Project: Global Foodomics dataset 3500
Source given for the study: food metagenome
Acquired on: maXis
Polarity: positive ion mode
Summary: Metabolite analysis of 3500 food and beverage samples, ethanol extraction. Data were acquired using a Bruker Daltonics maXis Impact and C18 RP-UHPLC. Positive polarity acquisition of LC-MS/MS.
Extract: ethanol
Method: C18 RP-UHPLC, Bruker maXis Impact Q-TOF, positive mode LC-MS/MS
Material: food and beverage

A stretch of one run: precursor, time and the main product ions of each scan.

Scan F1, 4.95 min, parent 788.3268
107.0490 → 5, 147.0445 → 6, 177.0527 → 4, 179.0702 → 7, 201.1240 → 2, 207.0645 → 20, 208.0699 → 2, 221.0807 → 100, 222.0848 → 13, 313.1085 → 4, 509.1842 → 6, 510.1824 → 2, 729.2539 → 20, 730.2582 → 9, 788.3269 → 33.

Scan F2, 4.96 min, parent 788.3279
107.0487 → 5, 147.0438 → 8, 177.0542 → 3, 179.0703 → 12, 207.0652 → 30, 208.0685 → 4, 221.0811 → 100, 222.0844 → 13, 509.1815 → 5, 510.1857 → 2, 729.2544 → 17, 730.2583 → 8, 788.3267 → 27.

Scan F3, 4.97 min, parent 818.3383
107.0495 → 2, 119.0491 → 2, 147.0440 → 8, 165.0559 → 10, 179.0699 → 15, 180.0738 → 2, 207.0654 → 38, 208.0692 → 4, 221.0811 → 14, 222.0831 → 3, 249.0770 → 3, 251.0920 → 100, 252.0954 → 13, 253.0961 → 2, 313.1089 → 6, 357.1339 → 48, 358.1380 → 11, 403.1380 → 4, 509.1833 → 4, 759.2651 → 14, 760.2679 → 6, 818.3369 → 43.

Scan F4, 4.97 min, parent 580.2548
86.0945 → 4, 105.0331 → 3, 107.0491 → 26, 108.0557 → 4, 119.0486 → 6, 121.0264 → 6, 145.0261 → 3, 147.0433 → 13, 159.0932 → 4, 177.0549 → 13, 178.0549 → 3, 179.0697 → 13, 180.0735 → 3, 221.0813 → 100, 222.0871 → 17, 236.1084 → 9, 275.1639 → 3, 342.1454 → 4, 477.2053 → 9, 521.1788 → 6, 522.1744 → 3.

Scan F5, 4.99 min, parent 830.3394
107.0482 → 2, 137.0587 → 5, 147.0442 → 9, 177.0540 → 3, 179.0701 → 14, 201.0551 → 4, 221.0815 → 100, 222.0849 → 11, 223.0852 → 2, 305.0807 → 3, 325.1080 → 8, 337.1071 → 19, 338.1068 → 3, 355.1192 → 5, 551.1909 → 8, 552.1936 → 3, 771.2631 → 19, 772.2733 → 10, 773.2714 → 3, 830.3363 → 27.

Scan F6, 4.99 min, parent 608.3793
107.0485 → 10, 121.0281 → 3, 135.0446 → 9, 145.0282 → 5, 147.0425 → 3, 177.0545 → 100, 178.0589 → 8, 179.0691 → 4, 221.0802 → 35, 222.0861 → 5, 223.0942 → 2, 251.0917 → 3, 318.0766 → 3, 340.1336 → 2, 412.1537 → 2, 551.1768 → 23, 552.1760 → 6, 608.3781 → 66.

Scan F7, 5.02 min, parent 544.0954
107.0495 → 8, 175.0658 → 18, 177.0539 → 7, 178.0618 → 2, 204.0784 → 3, 205.0498 → 2, 207.0672 → 3, 210.0342 → 7, 219.0666 → 4, 242.0073 → 8, 249.0768 → 16, 250.0833 → 13, 251.0361 → 3, 251.0845 → 4, 270.1229 → 5, 281.0482 → 22, 282.0553 → 6, 308.1492 → 10, 309.1487 → 2, 314.0279 → 79, 315.0314 → 12, 316.0264 → 7, 340.1204 → 6, 341.1287 → 16, 342.1339 → 3, 373.1013 → 100, 374.1047 → 19, 375.1006 → 13.

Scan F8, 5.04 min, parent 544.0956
102.0928 → 10, 107.0496 → 49, 110.0725 → 10, 120.0793 → 9, 146.0628 → 7, 175.0657 → 14, 177.0533 → 22, 204.0726 → 8, 207.0636 → 10, 210.0404 → 7, 219.0652 → 10, 236.1094 → 11, 242.0058 → 11, 249.0765 → 29, 250.0827 → 20, 251.0364 → 8, 251.0937 → 14, 254.0219 → 7, 281.0455 → 26, 308.1522 → 19, 309.1553 → 7, 314.0281 → 100, 315.0365 → 23, 316.0233 → 8, 340.1164 → 12, 341.1309 → 7, 373.1010 → 78, 374.1033 → 21.

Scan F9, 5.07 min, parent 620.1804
167.0706 → 6, 251.0916 → 59, 252.0968 → 7, 269.9360 → 5, 287.9478 → 4, 289.9427 → 7, 290.9270 → 5, 310.1651 → 49, 311.1688 → 10, 331.9537 → 11, 333.9513 → 4, 351.9605 → 9, 353.9561 → 4, 373.9633 → 4, 393.9708 → 25, 395.9674 → 4, 413.9772 → 13, 415.9734 → 14, 455.9883 → 21, 457.9824 → 6, 475.9926 → 23, 477.9901 → 39, 478.9868 → 4, 540.0062 → 100, 541.0085 → 12, 558.0153 → 33, 559.0202 → 5, 620.1772 → 4.

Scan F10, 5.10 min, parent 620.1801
125.9913 → 4, 251.0916 → 11, 269.9398 → 4, 287.9469 → 3, 289.9436 → 6, 290.9275 → 4, 291.9404 → 5, 310.1644 → 6, 329.9617 → 3, 331.9548 → 11, 333.9507 → 3, 349.9658 → 4, 351.9607 → 7, 352.9460 → 3, 353.9539 → 4, 373.9629 → 3, 393.9716 → 21, 413.9774 → 13, 415.9702 → 12, 455.9873 → 19, 457.9846 → 7, 475.9928 → 21, 477.9900 → 34, 478.9876 → 3, 540.0057 → 100, 541.0087 → 12, 558.0172 → 32, 559.0192 → 3.

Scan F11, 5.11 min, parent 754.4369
107.0474 → 13, 121.0270 → 6, 145.0294 → 6, 177.0553 → 80, 178.0633 → 9, 207.0653 → 10, 209.0848 → 6, 221.0801 → 20, 222.0897 → 4, 236.1050 → 9, 239.0947 → 5, 247.1111 → 5, 251.0922 → 8, 265.1325 → 6, 294.1132 → 7, 311.1377 → 13, 311.1841 → 4, 398.1673 → 6, 400.1565 → 7, 417.1793 → 6, 418.1886 → 4, 475.1596 → 6, 497.1697 → 4, 592.3952 → 5, 696.2078 → 4, 751.2501 → 10, 752.2642 → 10, 754.4354 → 100.

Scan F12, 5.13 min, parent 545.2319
107.0498 → 7, 165.0540 → 5, 175.0393 → 3, 178.0621 → 3, 204.0785 → 6, 205.0498 → 4, 207.0647 → 4, 219.0659 → 10, 222.0526 → 3, 232.0726 → 11, 233.0768 → 3, 236.1025 → 2, 249.0732 → 3, 250.0831 → 16, 251.0926 → 100, 252.0957 → 18, 253.0982 → 2, 308.1446 → 2, 309.1581 → 26, 310.1565 → 5, 347.1029 → 4, 365.1135 → 4, 383.1292 → 3, 545.2299 → 7.

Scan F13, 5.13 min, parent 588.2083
107.0495 → 13, 123.0429 → 2, 231.0156 → 13, 251.0917 → 100, 252.0945 → 14, 310.1646 → 70, 311.1685 → 8, 337.0560 → 4, 342.1453 → 4, 388.1193 → 2, 558.0070 → 3, 586.0576 → 2, 586.2499 → 3, 588.2112 → 4.

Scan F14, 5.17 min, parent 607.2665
86.0959 → 3, 87.0443 → 4, 107.0485 → 14, 117.0330 → 2, 145.0287 → 6, 146.0593 → 7, 151.0285 → 6, 153.0552 → 3, 177.0544 → 100, 178.0581 → 13, 181.0848 → 3, 201.0526 → 4, 207.0659 → 5, 210.9992 → 3, 213.0568 → 2, 221.0797 → 3, 236.1088 → 3, 237.0771 → 6, 251.0968 → 3, 270.1270 → 2, 317.0383 → 28, 318.0423 → 2, 350.1100 → 5, 367.1237 → 3, 381.1366 → 7, 382.1435 → 3, 604.3487 → 5, 605.3470 → 3.

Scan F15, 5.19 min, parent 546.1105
107.0491 → 10, 167.0705 → 3, 177.0560 → 3, 180.0783 → 3, 209.0813 → 3, 251.0920 → 20, 252.0997 → 33, 253.1013 → 4, 310.1652 → 10, 311.1725 → 100, 312.1767 → 20, 313.1801 → 4, 343.1584 → 3, 375.1152 → 3, 543.2508 → 5, 544.2571 → 3.

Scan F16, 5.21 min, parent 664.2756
207.0653 → 4, 220.0728 → 4, 221.0811 → 14, 222.0848 → 2, 277.0867 → 2, 279.1474 → 8, 309.1129 → 4, 366.1114 → 4, 381.1342 → 100, 382.1372 → 23, 383.1397 → 4, 605.2015 → 42, 606.2051 → 18, 607.2078 → 4, 664.2755 → 11.

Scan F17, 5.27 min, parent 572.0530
107.0487 → 18, 110.0719 → 4, 129.1034 → 3, 130.0619 → 4, 143.0186 → 4, 146.0602 → 100, 151.0381 → 4, 167.0686 → 3, 173.9778 → 4, 174.0545 → 49, 175.0589 → 7, 178.0573 → 4, 192.0656 → 19, 236.1022 → 5, 251.0925 → 6, 282.0567 → 4, 318.0896 → 4, 341.1299 → 8, 401.1857 → 4, 424.1841 → 3.

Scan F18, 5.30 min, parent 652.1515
107.0506 → 29, 120.0830 → 6, 121.0285 → 7, 177.0560 → 9, 181.0483 → 5, 246.0545 → 8, 251.0926 → 54, 281.0467 → 19, 310.1642 → 100, 311.1668 → 23, 313.0207 → 9, 314.0265 → 4, 340.1216 → 5, 368.1260 → 6, 372.0949 → 11, 373.0987 → 5, 387.0927 → 79, 388.0943 → 29, 389.0871 → 12, 446.1641 → 82, 447.1689 → 22, 448.1641 → 10, 479.1432 → 6, 481.1497 → 5, 591.1849 → 13, 592.1897 → 9, 649.1906 → 21, 650.2450 → 5.

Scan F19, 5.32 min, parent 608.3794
87.0443 → 6, 145.0284 → 6, 177.0548 → 100, 178.0580 → 11, 608.3797 → 74.

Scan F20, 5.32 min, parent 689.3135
107.0488 → 8, 165.0555 → 5, 204.0812 → 10, 207.0674 → 3, 219.0654 → 8, 221.0809 → 5, 222.0526 → 2, 232.0728 → 20, 236.1081 → 2, 249.0723 → 4, 250.0835 → 34, 251.0916 → 100, 252.0951 → 9, 264.0622 → 2, 308.1505 → 4, 309.1575 → 82, 310.1626 → 12, 527.2650 → 12, 528.2691 → 5, 622.0345 → 2, 689.3156 → 57.

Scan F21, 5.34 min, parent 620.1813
167.0699 → 14, 191.0705 → 9, 197.0268 → 8, 250.1452 → 6, 251.0920 → 100, 252.0951 → 14, 269.9387 → 2, 274.9343 → 2, 289.9437 → 4, 290.9278 → 3, 310.1654 → 70, 311.1683 → 12, 311.9477 → 2, 331.9536 → 7, 351.9616 → 5, 369.0280 → 6, 373.9650 → 2, 393.9719 → 11, 413.9775 → 7, 415.9734 → 8, 455.9886 → 10, 457.9847 → 4, 475.9946 → 12, 477.9896 → 21, 540.0068 → 55, 541.0078 → 6, 558.0170 → 17, 620.1792 → 8.

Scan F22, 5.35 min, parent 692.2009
107.0497 → 8, 165.0548 → 6, 175.0371 → 3, 178.0626 → 3, 204.0756 → 6, 205.0504 → 4, 207.0629 → 5, 219.0651 → 9, 220.0701 → 5, 232.0733 → 15, 233.0770 → 6, 236.1075 → 4, 237.1095 → 2, 249.0750 → 6, 250.0832 → 24, 251.0918 → 100, 252.0950 → 12, 253.0980 → 2, 308.1524 → 3, 309.1584 → 69, 310.1607 → 18, 311.1678 → 5, 416.2020 → 2, 527.2599 → 5, 689.3131 → 16, 690.3147 → 7, 692.1962 → 9.

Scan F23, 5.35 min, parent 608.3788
87.0451 → 4, 107.0488 → 6, 145.0283 → 9, 177.0554 → 100, 178.0576 → 15, 221.0803 → 4, 251.0918 → 2, 606.3636 → 29, 608.3785 → 50.

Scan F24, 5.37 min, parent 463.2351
70.0657 → 4, 107.0486 → 11, 108.0509 → 3, 110.0722 → 3, 138.0554 → 3, 154.0839 → 27, 155.0857 → 3, 164.0704 → 9, 169.0778 → 5, 197.0758 → 9, 238.0883 → 4, 248.1774 → 6, 251.1379 → 45, 252.1387 → 12, 265.0755 → 3, 266.0786 → 9, 267.1692 → 8, 276.1693 → 4, 277.1464 → 5, 278.0783 → 4, 304.1489 → 9, 350.1508 → 32, 351.1543 → 7, 364.2194 → 100, 365.2230 → 27, 389.2196 → 4, 401.2545 → 3, 463.2347 → 58.

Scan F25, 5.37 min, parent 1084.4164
135.0022 → 4, 147.0444 → 9, 177.0541 → 6, 179.0704 → 8, 207.0662 → 16, 221.0809 → 35, 222.0812 → 3, 251.0919 → 100, 252.0969 → 14, 337.1082 → 5, 1025.3430 → 15, 1026.3485 → 9, 1027.3430 → 3, 1084.4143 → 62.

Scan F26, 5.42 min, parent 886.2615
135.0423 → 4, 147.0441 → 3, 148.0500 → 4, 167.0691 → 3, 179.0713 → 3, 192.0400 → 5, 207.0666 → 10, 219.0656 → 6, 220.0728 → 24, 221.0811 → 100, 222.0847 → 13, 278.1407 → 3, 279.1466 → 46, 280.1528 → 11, 306.1695 → 3, 403.1405 → 5, 623.2092 → 3, 624.2208 → 20, 625.2267 → 6, 682.2902 → 3, 683.2923 → 18, 684.3004 → 9, 715.2788 → 6, 716.2833 → 3, 827.1841 → 17, 828.1990 → 8, 829.1866 → 4, 886.2614 → 40.

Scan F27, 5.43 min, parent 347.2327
105.0712 → 7, 107.0524 → 5, 120.0806 → 12, 131.0490 → 4, 132.0815 → 19, 146.0974 → 6, 154.1606 → 5, 175.0354 → 4, 188.1440 → 50, 189.1473 → 6, 234.1502 → 100, 235.1545 → 14.

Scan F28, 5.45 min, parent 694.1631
107.0504 → 2, 135.0439 → 5, 148.0511 → 4, 176.0435 → 3, 177.0544 → 3, 192.0416 → 7, 219.0654 → 13, 220.0735 → 31, 221.0764 → 5, 278.1396 → 9, 279.1470 → 100, 280.1514 → 16.

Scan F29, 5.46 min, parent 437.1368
107.0492 → 19, 177.0539 → 5, 202.1156 → 5, 249.1313 → 8, 437.1358 → 100.

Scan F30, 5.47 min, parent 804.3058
107.0487 → 5, 163.0214 → 5, 177.0542 → 2, 195.0482 → 7, 207.0657 → 5, 221.0808 → 100, 222.0850 → 12, 698.2402 → 11, 699.2471 → 6, 804.3047 → 13.

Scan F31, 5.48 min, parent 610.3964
87.0436 → 6, 107.0501 → 3, 145.0288 → 4, 177.0544 → 100, 178.0580 → 8, 195.0688 → 3, 314.0229 → 2, 341.1296 → 9, 373.1026 → 11, 374.1014 → 2, 608.3798 → 5, 610.3941 → 64.

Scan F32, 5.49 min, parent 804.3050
107.0491 → 5, 163.0215 → 5, 195.0482 → 5, 207.0647 → 4, 221.0813 → 100, 222.0847 → 14, 698.2426 → 6, 699.2455 → 2, 804.3066 → 14.

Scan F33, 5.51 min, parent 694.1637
135.0444 → 4, 176.0467 → 2, 192.0405 → 5, 219.0658 → 10, 220.0736 → 28, 221.0775 → 5, 278.1386 → 10, 279.1475 → 100, 280.1502 → 17, 691.3268 → 4.

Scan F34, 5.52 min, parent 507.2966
107.0476 → 16, 117.0322 → 8, 135.0005 → 10, 145.0279 → 49, 149.0573 → 7, 177.0548 → 100, 178.0575 → 15, 190.0876 → 6, 206.1135 → 5, 315.0782 → 6, 372.1693 → 13, 373.1731 → 5, 474.2618 → 5, 505.3374 → 20.

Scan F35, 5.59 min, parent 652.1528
251.0916 → 39, 252.0949 → 4, 310.1652 → 100, 311.1685 → 16, 312.1696 → 3, 417.2157 → 3.

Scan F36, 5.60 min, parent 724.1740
165.0546 → 4, 204.0820 → 2, 205.0503 → 2, 219.0626 → 4, 232.0728 → 20, 233.0842 → 2, 250.0840 → 23, 251.0884 → 5, 252.0944 → 2, 308.1530 → 3, 309.1571 → 100, 310.1616 → 31, 311.1660 → 6, 489.2380 → 6, 490.2344 → 2.

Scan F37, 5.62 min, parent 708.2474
116.9991 → 7, 137.0574 → 5, 145.0275 → 12, 153.0552 → 7, 161.0596 → 22, 177.0549 → 100, 178.0586 → 14, 191.0733 → 7, 207.0646 → 11, 221.0812 → 21, 249.0211 → 12, 251.0932 → 15, 263.0916 → 6, 283.0977 → 20, 285.1144 → 8, 289.1066 → 41, 290.1131 → 6, 307.0641 → 9, 315.1236 → 67, 316.1249 → 15, 335.0606 → 6, 399.1437 → 8, 400.1543 → 5, 473.1302 → 13, 497.1297 → 6, 499.1087 → 6, 649.1702 → 11, 708.2479 → 71.

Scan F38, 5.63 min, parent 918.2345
107.0500 → 4, 219.0653 → 8, 220.0740 → 22, 221.0803 → 22, 278.1415 → 9, 279.1457 → 63, 280.1450 → 15, 301.0777 → 4, 623.2092 → 5, 624.2233 → 18, 625.2292 → 7, 682.2892 → 11, 683.2913 → 100, 684.2956 → 30, 685.2974 → 12, 715.2830 → 33, 716.2905 → 21, 747.2341 → 12, 748.2409 → 5.

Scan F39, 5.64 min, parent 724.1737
107.0468 → 3, 204.0784 → 3, 205.0530 → 3, 206.0569 → 2, 219.0641 → 6, 232.0725 → 18, 249.0760 → 2, 250.0838 → 23, 251.0886 → 5, 309.1567 → 100, 310.1612 → 21, 311.1577 → 2, 553.1858 → 2.

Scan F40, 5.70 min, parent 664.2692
107.0487 → 68, 108.0524 → 5, 240.1017 → 52, 241.1052 → 11, 252.1033 → 15, 253.1079 → 3, 264.1025 → 4, 344.1294 → 4, 345.1277 → 3, 346.1432 → 100, 347.1486 → 27, 348.1459 → 3, 352.1726 → 3, 357.1419 → 4, 358.1454 → 15, 359.1476 → 6, 370.1487 → 4, 450.1718 → 4, 451.1794 → 8, 452.1849 → 74, 453.1905 → 20, 454.1895 → 5, 464.1895 → 3, 556.2141 → 5, 557.2186 → 14, 558.2252 → 10, 559.2298 → 4, 622.0298 → 11.

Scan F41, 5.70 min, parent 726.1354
135.0437 → 3, 192.0422 → 4, 219.0655 → 8, 220.0440 → 2, 220.0734 → 23, 221.0760 → 5, 278.1382 → 7, 279.1465 → 100, 280.1489 → 14, 490.1889 → 3.

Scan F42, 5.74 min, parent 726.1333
107.0495 → 3, 135.0434 → 3, 192.0409 → 4, 219.0659 → 7, 220.0734 → 20, 221.0774 → 4, 278.1381 → 7, 279.1466 → 100, 280.1489 → 18.

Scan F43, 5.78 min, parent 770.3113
107.0489 → 37, 200.1016 → 3, 207.0619 → 6, 213.0955 → 3, 236.1054 → 3, 240.1030 → 5, 252.1036 → 4, 346.1433 → 57, 347.1497 → 13, 356.1335 → 3, 358.1381 → 5, 370.1476 → 7, 371.1507 → 3, 452.1866 → 100, 453.1900 → 35, 454.1902 → 5, 462.1691 → 3, 464.1863 → 12, 465.1910 → 5, 556.2119 → 5, 557.2137 → 13, 558.2286 → 32, 559.2271 → 16, 560.2412 → 3, 570.2243 → 4, 663.2621 → 5, 664.2687 → 12, 665.2647 → 4.

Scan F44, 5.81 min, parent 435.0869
70.0649 → 3, 87.0269 → 7, 93.9787 → 3, 104.0534 → 2, 107.0492 → 100, 108.0528 → 12, 130.0317 → 51, 131.0360 → 3, 132.0283 → 3, 136.0249 → 3, 146.0096 → 30, 147.0083 → 3, 148.0055 → 3, 163.0358 → 10, 164.0193 → 16, 189.0157 → 5, 223.0031 → 50, 224.0042 → 6, 224.9976 → 8, 329.0426 → 3.

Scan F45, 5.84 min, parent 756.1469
184.0730 → 13, 204.0796 → 4, 219.0679 → 4, 232.0738 → 13, 250.0833 → 20, 251.0901 → 4, 309.1578 → 100, 310.1613 → 22, 520.2015 → 2.

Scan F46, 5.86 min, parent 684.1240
191.0711 → 4, 250.1433 → 5, 251.0917 → 38, 252.0963 → 6, 310.1652 → 100, 311.1677 → 19, 312.1721 → 3, 417.2128 → 3, 448.1857 → 3.

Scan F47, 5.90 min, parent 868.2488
107.0476 → 9, 148.0539 → 3, 177.0538 → 6, 207.0645 → 4, 219.0670 → 6, 220.0730 → 29, 221.0811 → 100, 222.0846 → 10, 278.1429 → 8, 279.1464 → 75, 280.1502 → 11, 462.1658 → 3, 868.2484 → 26.

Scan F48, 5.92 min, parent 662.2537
107.0499 → 12, 135.0048 → 5, 199.0755 → 57, 200.0780 → 16, 213.0886 → 7, 263.0935 → 5, 331.1100 → 5, 339.2175 → 5, 356.1316 → 10, 358.1408 → 5, 368.1257 → 11, 370.1426 → 66, 371.1453 → 8, 381.1305 → 6, 462.0214 → 5, 462.1706 → 100, 463.1727 → 39, 464.1831 → 21, 465.1868 → 13, 556.2090 → 24, 622.0245 → 10, 662.2529 → 62.

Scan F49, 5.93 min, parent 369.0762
87.0249 → 13, 96.0437 → 3, 100.0215 → 8, 107.0491 → 100, 108.0527 → 7, 130.0320 → 30, 131.0357 → 5, 134.0090 → 6, 145.0286 → 5, 164.0190 → 12, 186.0402 → 22, 188.0379 → 5, 203.0695 → 7, 206.9748 → 5, 263.0309 → 15.

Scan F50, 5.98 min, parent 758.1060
119.0849 → 5, 135.0041 → 9, 184.0731 → 100, 185.0744 → 6, 219.0645 → 9, 220.0710 → 15, 251.0930 → 5, 278.1399 → 8, 279.1472 → 67, 280.1463 → 9, 283.1419 → 7, 310.1618 → 9.

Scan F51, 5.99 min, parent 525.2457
124.9991 → 9, 184.0742 → 52, 185.0947 → 5, 223.0954 → 6, 344.0985 → 4, 371.2072 → 6, 481.2441 → 5, 525.2440 → 100.
